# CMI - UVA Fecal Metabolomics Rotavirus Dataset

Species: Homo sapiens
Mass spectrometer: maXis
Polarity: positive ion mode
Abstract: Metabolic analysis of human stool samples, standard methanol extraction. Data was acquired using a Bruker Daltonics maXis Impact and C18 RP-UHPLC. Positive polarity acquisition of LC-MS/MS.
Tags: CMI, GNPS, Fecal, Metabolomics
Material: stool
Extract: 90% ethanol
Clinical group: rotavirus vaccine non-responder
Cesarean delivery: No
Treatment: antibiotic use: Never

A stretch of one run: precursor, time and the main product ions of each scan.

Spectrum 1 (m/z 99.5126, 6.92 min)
- 78.9996   219
- 80.9957   80
- 88.0050   406
- 97.0098   1000
- 98.0073   292

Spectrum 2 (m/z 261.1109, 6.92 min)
- 95.0886   106
- 115.9629   88
- 116.9692   49
- 123.0806   79
- 135.1176   84
- 137.1000   64
- 176.0072   73
- 198.0026   77
- 198.0802   62
- 220.8752   71
- 226.0089   62
- 230.8679   73
- 231.0726   49
- 241.8614   53
- 243.8915   77
- 245.2273   46
- 254.8869   86
- 255.9475   71
- 258.8684   35
- 261.1094   1000

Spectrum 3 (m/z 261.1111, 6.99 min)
- 117.9570   75
- 123.1165   99
- 137.9721   83
- 146.0478   67
- 148.9605   81
- 150.9573   63
- 167.1445   57
- 177.0060   63
- 177.1681   77
- 178.8934   55
- 181.1110   77
- 187.0936   71
- 190.0058   73
- 212.0211   65
- 218.8940   67
- 218.9777   61
- 234.0381   63
- 236.8983   77
- 243.8781   71
- 244.0972   65
- 254.9053   107
- 261.1135   1000

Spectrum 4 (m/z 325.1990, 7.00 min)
- 80.9483   101
- 89.0600   88
- 90.0253   98
- 111.0821   91
- 115.9614   169
- 151.9421   81
- 178.1351   144
- 191.0057   103
- 210.8772   81
- 215.1093   171
- 217.8855   126
- 223.0980   88
- 233.1833   88
- 233.9035   209
- 240.8720   108
- 243.9027   96
- 251.9086   149
- 261.9003   456
- 262.9035   113
- 294.8799   118
- 302.9187   86
- 325.1993   1000

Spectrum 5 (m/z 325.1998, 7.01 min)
- 97.0656   144
- 126.9622   128
- 133.9791   93
- 157.0901   132
- 199.0014   128
- 205.0505   156
- 207.1341   125
- 209.0893   128
- 212.0464   156
- 215.8903   128
- 237.1532   152
- 244.0560   156
- 249.8527   93
- 256.8889   148
- 261.8963   245
- 279.8817   132
- 281.8993   272
- 285.1026   136
- 286.9061   125
- 287.9079   144
- 300.0927   121
- 325.2025   1000

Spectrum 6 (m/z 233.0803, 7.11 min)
- 115.9657   87
- 140.8930   40
- 144.0562   74
- 151.1079   87
- 159.9655   111
- 188.0752   84
- 203.1382   154
- 207.1313   114
- 215.8372   87
- 229.9712   57
- 233.0781   1000

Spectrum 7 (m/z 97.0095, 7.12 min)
- 77.4988   260
- 82.9895   1000
- 86.5019   220
- 97.0117   820

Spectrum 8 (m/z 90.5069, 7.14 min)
- 78.9982   1000
- 80.5683   338
- 88.0035   817

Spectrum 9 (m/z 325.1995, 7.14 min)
- 81.0718   278
- 85.0682   202
- 93.0683   173
- 113.0674   190
- 115.9648   250
- 123.1174   121
- 190.0132   177
- 202.8597   194
- 207.2165   226
- 213.9988   137
- 215.8847   141
- 228.8971   165
- 229.8920   129
- 239.8751   137
- 243.8837   363
- 248.1462   165
- 261.8987   484
- 263.8909   157
- 279.9046   262
- 290.8889   137
- 301.1609   145
- 325.2023   1000

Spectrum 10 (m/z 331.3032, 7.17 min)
- 89.0577   76
- 105.0334   228
- 105.0802   87
- 131.0881   146
- 139.9913   92
- 149.0152   81
- 149.0595   1000
- 153.1291   62
- 177.1301   89
- 211.2402   114
- 230.0656   76
- 233.1567   70
- 246.2224   95
- 254.0620   95
- 257.2564   111
- 282.9255   117
- 288.9698   100
- 293.0278   92
- 311.8146   81
- 313.0524   89
- 313.2871   84
- 331.2989   108

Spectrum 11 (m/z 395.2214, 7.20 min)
- 116.9726   136
- 133.9877   149
- 140.9872   176
- 143.0021   273
- 147.1167   142
- 156.9852   129
- 170.9950   227
- 174.9918   308
- 176.9915   134
- 177.0113   180
- 187.0002   141
- 189.0079   402
- 203.1790   139
- 209.0814   164
- 217.0407   129
- 313.1703   424
- 331.1451   232
- 331.1807   265
- 349.1885   542
- 351.1801   217
- 367.2000   1000
- 369.1994   432

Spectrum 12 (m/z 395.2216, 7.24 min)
- 85.1012   150
- 93.0691   170
- 95.0870   194
- 116.9807   334
- 131.0010   196
- 140.9833   144
- 147.1187   236
- 173.0102   238
- 174.9919   198
- 175.9988   186
- 177.0051   158
- 189.0058   228
- 233.1090   162
- 313.1689   156
- 329.1610   158
- 331.1778   752
- 349.1934   564
- 350.1946   158
- 351.1895   484
- 367.2007   1000
- 368.2028   384
- 369.1967   388

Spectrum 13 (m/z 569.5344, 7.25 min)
- 83.0822   49
- 97.0437   92
- 99.0623   87
- 107.0562   61
- 113.0835   51
- 118.0393   58
- 149.0950   47
- 182.0166   54
- 223.2429   51
- 239.0938   49
- 250.1544   55
- 253.0784   49
- 253.1416   54
- 257.2528   54
- 285.2684   124
- 309.1116   47
- 311.3189   54
- 327.3272   49
- 382.7473   51
- 384.2018   57
- 567.4019   53
- 569.5316   1000

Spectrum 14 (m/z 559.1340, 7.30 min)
- 89.0608   55
- 113.0602   42
- 175.0456   48
- 177.9807   46
- 179.1060   46
- 223.0654   70
- 224.0658   73
- 225.0488   150
- 226.0453   58
- 268.9883   59
- 286.9937   42
- 292.2365   45
- 299.0576   63
- 300.0586   76
- 357.0667   106
- 371.0582   53
- 373.0915   91
- 374.0858   41
- 381.7581   43
- 456.3032   43
- 552.2708   41
- 559.1347   1000

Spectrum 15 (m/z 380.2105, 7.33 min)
- 122.9766   222
- 130.9989   468
- 140.9881   241
- 152.9953   179
- 153.0199   312
- 158.9955   170
- 165.0215   150
- 167.0335   220
- 174.9904   218
- 185.0082   270
- 189.0072   534
- 190.0085   154
- 191.0023   208
- 199.0261   258
- 201.0236   146
- 203.0222   460
- 209.0849   154
- 223.1002   141
- 241.0711   172
- 337.1690   326
- 339.1830   786
- 357.1954   1000

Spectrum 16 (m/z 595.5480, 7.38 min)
- 75.0253   37
- 79.0548   46
- 83.0831   38
- 85.0462   46
- 86.0470   38
- 95.0170   38
- 99.0624   92
- 103.0582   52
- 113.0780   37
- 117.0720   61
- 118.0733   40
- 131.0870   52
- 135.1168   78
- 144.0750   46
- 219.8856   65
- 259.2151   50
- 307.1604   42
- 381.7560   41
- 523.2805   51
- 577.5378   56
- 578.5483   81
- 595.5522   1000

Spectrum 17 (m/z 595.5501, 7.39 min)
- 75.0246   105
- 83.0841   65
- 101.0430   132
- 114.0871   80
- 117.0772   65
- 131.0886   54
- 135.1168   57
- 141.0731   61
- 256.0192   67
- 261.8961   65
- 262.1472   51
- 275.0974   67
- 285.0403   65
- 307.2663   51
- 309.2713   54
- 331.3049   57
- 366.6875   61
- 406.8866   63
- 511.2837   55
- 552.2648   54
- 577.5336   102
- 595.5468   1000

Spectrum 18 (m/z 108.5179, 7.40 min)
- 85.0075   310
- 87.0091   487
- 88.0067   310
- 93.0533   345
- 96.0092   372
- 98.0051   903
- 101.0134   416
- 106.0145   1000

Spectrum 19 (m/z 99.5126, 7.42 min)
- 78.9986   112
- 80.9747   39
- 83.9980   347
- 84.9927   57
- 87.0040   32
- 88.0041   968
- 88.0304   35
- 89.0009   191
- 93.0018   44
- 97.0096   1000
- 97.0577   40
- 98.0038   194

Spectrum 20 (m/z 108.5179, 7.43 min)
- 83.9953   198
- 87.0069   309
- 88.0061   512
- 96.0082   235
- 97.0094   1000
- 98.0156   451
- 106.0149   253

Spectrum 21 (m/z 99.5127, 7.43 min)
- 76.9309   83
- 78.9983   78
- 80.0008   94
- 82.0631   108
- 87.9897   106
- 88.0050   648
- 97.0096   1000
- 97.0585   83
- 97.1337   87
- 97.9500   28
- 98.0077   230

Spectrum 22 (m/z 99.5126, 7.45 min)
- 79.0000   73
- 79.9946   48
- 84.9441   21
- 88.0037   577
- 89.0021   40
- 94.9450   45
- 97.0099   1000
- 97.9538   27
- 98.0077   124

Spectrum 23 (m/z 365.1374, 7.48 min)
- 105.0327   36
- 147.1124   30
- 151.0958   24
- 154.9653   28
- 168.9740   23
- 179.9745   31
- 183.0710   29
- 189.8745   25
- 192.0428   30
- 193.9597   30
- 209.8724   29
- 219.0118   34
- 225.0415   20
- 226.1223   30
- 229.2920   27
- 249.1301   24
- 271.7798   24
- 272.9906   26
- 282.7857   35
- 304.1580   35
- 314.9574   26
- 365.1407   1000

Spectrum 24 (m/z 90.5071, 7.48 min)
- 79.0003   486
- 80.5400   214
- 88.0037   1000

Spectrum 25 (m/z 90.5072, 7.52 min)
- 86.5068   853
- 88.0042   1000

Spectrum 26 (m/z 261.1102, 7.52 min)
- 81.0687   122
- 118.9627   95
- 139.0751   102
- 150.9689   132
- 160.9023   146
- 165.9568   92
- 192.8681   88
- 197.0081   146
- 200.9529   64
- 202.8609   108
- 215.8964   64
- 218.8878   156
- 221.0170   71
- 222.8728   95
- 228.8944   115
- 236.8975   88
- 237.9961   105
- 241.8924   68
- 243.8917   125
- 245.8799   125
- 254.9052   78
- 261.1118   1000

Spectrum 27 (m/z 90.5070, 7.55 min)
- 83.9962   92
- 84.9435   244
- 86.9446   313
- 88.0045   1000
- 89.0060   359

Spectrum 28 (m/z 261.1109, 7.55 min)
- 115.9670   51
- 116.9617   37
- 123.1158   72
- 148.9627   28
- 181.0912   66
- 192.8662   55
- 193.8706   57
- 204.8670   62
- 215.8878   46
- 215.9440   53
- 219.8895   44
- 223.8749   75
- 243.8839   50
- 251.9141   116
- 261.1101   1000

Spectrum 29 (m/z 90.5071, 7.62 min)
- 88.0044   1000
- 88.5048   180
- 89.0012   176

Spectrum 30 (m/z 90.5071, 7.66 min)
- 79.0014   174
- 88.0053   1000
- 88.6889   66
- 89.0043   278

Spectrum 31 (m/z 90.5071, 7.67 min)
- 76.9324   171
- 79.0001   276
- 88.0050   1000

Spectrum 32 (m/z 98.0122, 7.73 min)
- 84.9448   245
- 88.0019   878
- 90.5036   1000

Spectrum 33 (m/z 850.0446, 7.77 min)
- 177.9863   66
- 182.9658   58
- 205.9114   79
- 212.0365   63
- 224.9449   60
- 225.9301   79
- 245.9295   84
- 246.9237   79
- 264.9305   65
- 266.9269   66
- 280.3063   78
- 330.7389   62
- 336.9371   79
- 655.9726   94
- 675.9833   190
- 684.6467   60
- 692.0593   60
- 710.6486   70
- 712.6649   60
- 713.9540   60
- 807.9981   1000
- 808.9951   185

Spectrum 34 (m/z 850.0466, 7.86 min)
- 126.0497   44
- 149.0608   49
- 185.9464   54
- 215.9690   45
- 245.9362   107
- 276.1434   48
- 303.2883   45
- 320.9445   50
- 337.1135   51
- 337.9420   50
- 353.1252   45
- 356.0712   48
- 391.9387   53
- 451.9600   52
- 543.9543   68
- 563.9634   64
- 655.9700   51
- 665.6260   57
- 675.9911   102
- 808.0040   1000
- 809.0072   132
- 850.0396   72

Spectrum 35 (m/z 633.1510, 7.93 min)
- 164.0969   35
- 207.0363   97
- 223.0625   55
- 225.0420   48
- 225.0604   58
- 243.9935   36
- 248.9894   45
- 282.0533   42
- 285.0069   41
- 287.0119   48
- 299.0597   148
- 301.0689   71
- 333.2072   36
- 355.0775   57
- 356.0832   71
- 357.0657   103
- 372.1004   43
- 373.1031   61
- 374.1054   63
- 495.3444   37
- 623.9067   33
- 633.1532   1000

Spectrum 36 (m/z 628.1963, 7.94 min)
- 209.0102   164
- 223.0657   669
- 224.0626   291
- 225.0437   1000
- 226.0416   171
- 248.9908   156
- 265.0190   149
- 267.0026   211
- 268.0029   258
- 281.0529   191
- 285.0134   258
- 297.0876   340
- 299.0636   693
- 300.0661   227
- 355.0721   809
- 356.0711   360
- 357.0746   251
- 359.0291   162
- 371.1062   718
- 372.1077   358
- 373.1048   296
- 429.0878   169

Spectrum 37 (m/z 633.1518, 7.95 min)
- 159.1210   68
- 168.0768   71
- 171.0852   61
- 189.1222   93
- 211.0738   68
- 225.0464   159
- 226.0403   74
- 251.9627   84
- 268.0067   96
- 269.0043   90
- 269.1577   99
- 300.0603   72
- 301.0644   106
- 355.0763   65
- 356.0752   72
- 357.0687   120
- 358.0565   116
- 373.0979   112
- 374.1130   86
- 433.0894   62
- 631.4417   86
- 633.1534   1000

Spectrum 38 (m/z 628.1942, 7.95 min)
- 91.0566   377
- 149.0442   208
- 207.0359   302
- 209.0303   214
- 223.0659   547
- 225.0445   660
- 226.0448   267
- 250.9679   211
- 265.2593   267
- 267.0006   358
- 268.9783   239
- 281.0529   336
- 285.0142   421
- 297.0787   393
- 299.0617   550
- 355.0740   1000
- 356.0724   406
- 371.1025   947
- 372.1042   399
- 373.1005   299
- 391.3055   280
- 429.0924   311

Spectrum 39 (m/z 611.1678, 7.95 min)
- 167.0565   194
- 173.0084   139
- 207.0334   223
- 223.0634   827
- 225.0474   725
- 226.0406   157
- 248.9867   163
- 250.9667   283
- 267.0015   375
- 283.0422   155
- 285.0094   716
- 299.0582   273
- 324.9910   192
- 355.0681   1000
- 356.0814   144
- 357.0715   399
- 359.0262   283
- 360.0378   152
- 371.0510   136
- 371.1047   611
- 373.0921   407
- 609.3624   688

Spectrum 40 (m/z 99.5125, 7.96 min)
- 88.0043   383
- 89.0036   54
- 97.0097   1000
- 98.0067   463

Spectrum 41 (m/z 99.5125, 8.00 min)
- 78.9974   63
- 80.9714   56
- 83.9404   79
- 88.0045   1000
- 89.0025   372
- 97.0095   997
- 98.0059   228

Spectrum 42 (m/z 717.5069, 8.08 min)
- 81.0300   697
- 87.0444   228
- 101.0962   322
- 117.0898   531
- 157.1260   256
- 175.1330   702
- 184.0811   223
- 186.1244   683
- 188.1024   232
- 215.1485   417
- 233.1737   441
- 239.9119   251
- 255.2299   228
- 313.1996   389
- 349.2532   284
- 389.2516   360
- 437.0760   223
- 447.2984   1000
- 505.3360   322
- 547.6689   223
- 563.3773   664
- 621.4128   606

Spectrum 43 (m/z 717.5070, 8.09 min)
- 81.0309   698
- 87.0431   396
- 115.0778   237
- 117.0928   486
- 120.0834   249
- 157.1047   335
- 175.1313   608
- 205.1094   249
- 207.0667   224
- 215.1443   265
- 233.1747   408
- 313.1919   265
- 331.2021   359
- 389.2532   914
- 447.2915   1000
- 505.3334   396
- 561.3802   273
- 563.3774   347
- 564.3884   400
- 621.4238   816
- 679.4615   461
- 680.4711   241

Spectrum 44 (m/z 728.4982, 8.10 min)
- 108.0836   94
- 115.0760   47
- 117.0920   94
- 123.1197   47
- 151.0020   39
- 181.1568   44
- 186.1292   64
- 233.1722   44
- 244.1734   57
- 263.0944   48
- 296.1258   53
- 319.2922   48
- 401.1330   40
- 403.7192   62
- 404.1254   52
- 414.0425   67
- 457.2644   47
- 505.3336   58
- 506.3329   53
- 559.8795   40
- 563.3654   60
- 728.4976   1000

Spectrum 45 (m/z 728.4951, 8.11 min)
- 108.0919   82
- 117.0897   141
- 152.9979   42
- 165.9805   58
- 186.1256   91
- 209.9214   73
- 212.1197   42
- 215.1531   43
- 234.1793   54
- 242.0960   43
- 249.0640   57
- 251.9754   42
- 269.1909   42
- 282.2802   43
- 339.0130   45
- 389.2556   59
- 505.3277   52
- 563.2821   45
- 575.2274   57
- 690.2487   61
- 706.6649   43
- 728.4983   1000

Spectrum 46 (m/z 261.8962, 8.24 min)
- 111.0865   509
- 117.9588   509
- 128.9651   491
- 138.1356   585
- 148.9006   547
- 148.9633   679
- 149.1348   736
- 163.1409   472
- 170.0900   774
- 192.8751   660
- 194.0122   491
- 233.9103   604
- 236.7508   340
- 238.8737   717
- 244.1712   1000
- 251.9149   528
- 260.2045   585

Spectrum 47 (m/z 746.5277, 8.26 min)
- 81.0314   458
- 97.0629   198
- 101.0969   281
- 117.0915   882
- 157.1082   218
- 186.1238   1000
- 262.8368   195
- 371.2431   172
- 389.2513   421
- 447.2976   450
- 448.3069   178
- 503.3375   269
- 505.3312   304
- 506.3301   209
- 563.3766   622
- 604.4078   178
- 621.4427   275
- 679.4554   278
- 680.4721   169
- 738.5184   252
- 742.4575   175
- 744.8425   241

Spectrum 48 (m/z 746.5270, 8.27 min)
- 81.0311   342
- 101.0947   353
- 115.0747   280
- 117.0904   518
- 157.1039   684
- 157.1246   325
- 186.1257   1000
- 197.1122   157
- 215.1523   328
- 233.1066   154
- 233.1680   162
- 234.1795   260
- 291.2192   227
- 389.2523   289
- 447.2973   773
- 505.3363   684
- 561.3674   174
- 563.3738   661
- 620.3950   157
- 621.4235   328
- 737.4956   277
- 738.4922   190

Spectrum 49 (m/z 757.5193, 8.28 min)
- 75.9645   24
- 87.0434   54
- 99.0770   29
- 115.0725   27
- 141.0714   27
- 143.1105   33
- 155.1467   25
- 196.8845   26
- 208.9279   28
- 219.8844   24
- 222.8586   24
- 244.1662   33
- 268.9169   25
- 273.1853   25
- 412.3718   25
- 417.0704   35
- 433.7318   31
- 446.2592   25
- 459.1214   37
- 641.7390   25
- 662.6459   28
- 757.5170   1000

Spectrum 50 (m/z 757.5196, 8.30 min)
- 107.0521   40
- 117.0914   33
- 129.9947   34
- 142.9996   49
- 170.9284   38
- 190.0040   35
- 215.1421   35
- 235.1620   44
- 244.1626   45
- 374.1076   36
- 385.7505   33
- 389.2622   34
- 417.0730   36
- 455.2934   39
- 505.3245   34
- 505.3680   43
- 571.0618   38
- 621.3668   39
- 679.4504   36
- 727.5794   33
- 737.4424   33
- 757.5206   1000

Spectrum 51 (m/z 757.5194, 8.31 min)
- 101.0976   37
- 142.9424   17
- 186.1275   28
- 213.1295   17
- 244.1525   25
- 267.0932   17
- 299.0360   18
- 305.0304   17
- 325.1978   25
- 397.2184   22
- 428.9164   20
- 441.1068   20
- 503.3113   19
- 563.3765   24
- 565.4069   20
- 603.4388   27
- 619.4186   20
- 621.4366   20
- 622.4307   21
- 724.9279   23
- 737.5258   17
- 757.5203   1000

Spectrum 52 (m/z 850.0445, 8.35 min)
- 123.0472   52
- 137.0952   52
- 142.0800   52
- 145.1034   63
- 155.0837   69
- 227.0607   60
- 269.1381   62
- 302.8251   63
- 313.1718   52
- 337.1096   166
- 357.9454   60
- 429.9521   67
- 430.3839   71
- 451.9611   56
- 459.0162   53
- 520.2466   69
- 523.0744   53
- 533.4638   59
- 676.7791   80
- 808.0032   1000
- 809.0038   136
- 850.0489   164

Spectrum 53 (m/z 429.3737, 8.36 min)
- 81.0692   55
- 95.0876   85
- 125.1311   56
- 129.0733   52
- 133.0652   55
- 135.1233   56
- 137.1026   59
- 145.0997   92
- 147.0208   58
- 161.1196   52
- 165.0930   59
- 175.1134   78
- 177.1285   88
- 215.0071   53
- 224.1576   59
- 227.0144   50
- 279.9092   102
- 281.1025   68
- 296.7330   60
- 397.2095   52
- 427.2962   53
- 429.3722   1000

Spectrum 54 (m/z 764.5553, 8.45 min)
- 87.0460   273
- 99.0787   235
- 101.0952   161
- 108.0852   801
- 115.0750   422
- 117.0904   1000
- 118.0941   121
- 137.0877   123
- 137.1093   494
- 141.0782   108
- 157.1038   165
- 157.1219   159
- 175.1345   625
- 195.1506   140
- 204.1544   407
- 215.1676   127
- 233.1754   260
- 251.1773   127
- 291.2165   184
- 367.2691   250
- 425.3111   157
- 599.4390   144

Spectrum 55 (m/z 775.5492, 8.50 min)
- 81.0303   416
- 99.0809   365
- 115.0741   315
- 117.0917   1000
- 157.1048   439
- 175.1307   313
- 186.1252   518
- 244.1684   161
- 313.2078   142
- 331.2269   135
- 389.2516   457
- 429.2889   156
- 447.2932   520
- 505.3427   296
- 506.3365   165
- 563.3801   257
- 564.3827   151
- 621.4254   184
- 679.4633   329
- 681.4659   198
- 737.4905   305
- 738.5001   137

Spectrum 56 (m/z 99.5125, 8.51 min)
- 78.9955   86
- 79.9973   40
- 88.0046   260
- 89.0050   72
- 97.0099   1000
- 98.0081   198

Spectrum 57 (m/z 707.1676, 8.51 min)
- 101.0601   99
- 118.0862   165
- 137.0584   97
- 143.0993   97
- 184.0765   223
- 185.0758   107
- 223.0657   169
- 225.0417   191
- 285.0159   220
- 299.0635   206
- 301.0558   102
- 309.2849   97
- 343.0251   121
- 344.1591   128
- 357.0672   140
- 362.0266   133
- 365.1332   223
- 373.1007   126
- 432.0894   116
- 657.5524   107
- 705.5599   157
- 707.1657   1000

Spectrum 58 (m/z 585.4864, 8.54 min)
- 84.0822   62
- 121.0636   74
- 133.1048   50
- 183.0092   47
- 194.1122   66
- 197.0810   44
- 199.0903   50
- 200.8691   60
- 209.0754   45
- 215.0915   50
- 237.9718   47
- 240.1287   50
- 255.2369   51
- 256.1362   62
- 281.2962   50
- 288.2826   51
- 299.1455   113
- 300.1456   85
- 324.1564   54
- 484.9743   50
- 582.3744   76
- 585.4896   1000

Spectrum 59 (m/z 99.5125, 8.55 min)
- 77.9395   31
- 78.9992   93
- 79.9969   40
- 88.0035   279
- 89.0029   119
- 92.0738   56
- 97.0088   1000
- 98.0055   450

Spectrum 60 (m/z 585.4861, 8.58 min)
- 76.9336   33
- 85.0305   36
- 97.1035   61
- 109.1022   57
- 115.0733   48
- 119.0658   40
- 135.1144   38
- 138.0618   38
- 150.1425   40
- 151.1465   37
- 218.0704   49
- 222.0928   39
- 245.0444   40
- 251.1156   34
- 278.1927   56
- 282.1476   34
- 282.2877   37
- 299.1052   34
- 299.1365   110
- 301.1518   38
- 582.4131   33
- 585.4845   1000

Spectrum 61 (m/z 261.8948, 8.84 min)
- 81.0723   485
- 115.9634   1000
- 118.9605   307
- 150.9696   475
- 156.9853   327
- 170.9969   297
- 186.0754   297
- 193.0797   287
- 193.8812   386
- 202.8673   287
- 204.8689   327
- 210.8914   485
- 228.8917   356
- 233.8933   594
- 235.9067   366
- 237.8979   356
- 238.0038   327
- 243.8954   317
- 245.0260   327
- 245.2283   782
- 253.8874   337
- 261.8914   327

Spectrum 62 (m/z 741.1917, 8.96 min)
- 91.0597   111
- 149.0445   267
- 167.0572   178
- 175.1402   120
- 207.0314   97
- 225.0457   253
- 239.0981   283
- 266.9973   100
- 281.0515   293
- 299.0634   1000
- 300.0620   279
- 301.0630   95
- 326.9674   101
- 344.9789   131
- 355.0700   165
- 359.0302   431
- 415.0329   191
- 416.0421   99
- 429.0943   196
- 430.0991   141
- 503.1051   230
- 737.5928   144

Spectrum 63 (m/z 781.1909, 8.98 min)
- 117.0886   120
- 167.0563   110
- 223.0679   242
- 224.0689   150
- 225.0425   129
- 226.0436   189
- 268.9930   156
- 283.0424   125
- 285.0110   163
- 299.0617   467
- 356.0821   186
- 357.9547   120
- 360.0313   139
- 371.1023   165
- 372.0965   326
- 430.0854   143
- 431.0898   204
- 445.1066   119
- 611.5001   124
- 613.5155   129
- 693.9937   287
- 781.1880   1000
